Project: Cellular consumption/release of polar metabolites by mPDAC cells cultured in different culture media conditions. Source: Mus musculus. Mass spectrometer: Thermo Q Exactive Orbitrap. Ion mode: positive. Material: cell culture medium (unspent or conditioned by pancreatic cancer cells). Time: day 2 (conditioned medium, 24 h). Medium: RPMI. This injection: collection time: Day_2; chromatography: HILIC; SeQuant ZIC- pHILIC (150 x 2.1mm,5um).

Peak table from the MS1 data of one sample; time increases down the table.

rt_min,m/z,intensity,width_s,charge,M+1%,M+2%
7.47,167.082,4.6e4,23,-,-,-
7.49,184.072,4.9e5,10,1,9,-
7.49,156.077,3.6e5,49,-,-,-
7.49,179.056,1.5e5,14,-,-,-
7.49,316.191,8.2e4,16,-,-,-
7.49,168.946,6.4e4,19,-,-,-
7.49,104.076,5.7e4,7,-,-,-
7.49,179.049,4.4e4,16,-,-,-
7.49,219.077,4.3e4,16,-,-,-
7.51,137.083,1.4e5,29,-,-,-
7.51,322.911,1.1e5,41,-,-,-
7.51,104.067,1.0e5,12,-,-,-
7.51,228.098,7.3e4,10,-,-,-
7.51,181.100,7.1e4,13,-,-,-
7.53,238.156,4.8e4,12,-,-,-
7.53,276.158,4.7e4,12,-,-,-
7.55,408.369,5.4e4,19,-,-,-
7.55,108.068,4.9e4,30,-,-,-
7.55,452.396,4.5e4,6,-,-,-
7.57,104.073,2.7e5,7,-,-,-
7.57,243.080,2.5e5,12,-,-,-
7.57,283.073,2.2e5,12,-,-,-
7.57,172.110,6.6e4,36,-,-,-
7.57,98.072,5.6e4,32,-,-,-
7.59,264.156,5.1e5,12,-,-,-
7.59,129.102,1.8e5,22,-,-,-
7.59,230.114,1.4e5,25,-,-,-
7.59,247.148,1.3e5,12,-,-,-
7.59,262.150,1.0e5,10,-,-,-
7.59,346.195,8.1e4,8,-,-,-
7.59,89.079,7.0e4,37,-,-,-
7.59,286.153,5.9e4,7,-,-,-
7.59,144.928,5.5e4,20,-,-,-
7.59,444.895,5.1e4,25,-,-,-
7.61,170.093,5.9e5,13,-,-,-
7.61,118.082,5.2e5,7,-,-,-
7.61,118.074,1.9e5,7,-,-,-
7.61,378.170,1.1e5,10,-,-,-
7.61,135.103,7.8e4,10,-,-,-
7.61,162.113,7.5e4,22,-,-,-
7.61,252.145,5.8e4,14,-,-,-
7.61,158.118,5.7e4,19,-,-,-
7.61,178.108,4.9e4,20,-,-,-
7.61,256.176,4.9e4,25,-,-,-
7.61,203.103,4.8e4,13,-,-,-
7.63,118.080,2.3e5,11,-,-,-
7.63,160.097,1.8e5,76,-,-,-
7.63,236.145,1.5e5,16,-,-,-
7.63,261.145,1.0e5,20,-,-,-
7.63,118.070,8.5e4,12,-,-,-
7.63,298.177,7.6e4,13,-,-,-
7.63,182.132,7.6e4,10,-,-,-
7.63,157.061,5.6e4,17,-,-,-
7.63,218.103,4.9e4,22,-,-,-
7.65,118.082,6.3e5,10,-,-,-
7.65,118.096,1.5e5,16,-,-,-
7.65,177.116,1.1e5,12,-,-,-
7.65,411.286,9.0e4,12,-,-,-
7.65,360.199,8.1e4,7,-,-,-
7.65,123.041,6.6e4,23,-,-,-
7.65,401.888,6.4e4,10,-,-,-
7.65,330.203,5.3e4,18,-,-,-
7.67,356.218,4.1e5,14,-,-,-
7.67,265.102,1.7e5,14,-,-,-
7.67,195.135,1.6e5,17,-,-,-
7.67,162.051,1.4e5,13,-,-,-
7.67,243.120,1.3e5,13,-,-,-
7.67,553.915,1.2e5,7,-,-,-
7.67,202.043,1.0e5,11,-,-,-
7.67,215.095,8.6e4,23,-,-,-
7.67,187.108,8.2e4,23,-,-,-
7.67,96.081,7.8e4,8,-,-,-
7.67,171.096,7.5e4,8,-,-,-
7.67,226.108,7.5e4,23,-,-,-
7.67,134.118,7.0e4,13,-,-,-
7.67,463.872,6.1e4,12,-,-,-
7.67,210.113,5.7e4,20,-,-,-
7.67,154.087,5.6e4,50,-,-,-
7.67,97.533,5.5e4,20,-,-,-
7.67,115.960,5.0e4,6,-,-,-
7.67,213.113,4.5e4,28,-,-,-
7.69,329.175,3.4e5,11,-,-,-
7.69,212.106,2.2e5,24,-,-,-
7.69,122.100,1.6e5,11,-,-,-
7.69,148.118,1.5e5,43,-,-,-
7.69,164.130,1.2e5,11,-,-,-
7.69,267.146,1.1e5,13,-,-,-
7.69,168.069,1.1e5,25,-,-,-
7.69,469.815,8.6e4,7,-,-,-
7.69,98.796,8.1e4,14,-,-,-
7.69,146.713,7.1e4,12,-,-,-
7.69,188.484,6.9e4,7,-,-,-
7.69,312.403,6.7e4,8,-,-,-
7.69,98.801,6.3e4,13,-,-,-
7.69,439.991,6.2e4,5,-,-,-
7.71,76.094,3.1e5,11,-,-,-
7.71,250.115,2.7e5,8,-,-,-
7.71,260.128,2.0e5,6,-,-,-
7.71,455.422,1.8e5,11,-,-,-
7.71,304.120,1.7e5,14,-,-,-
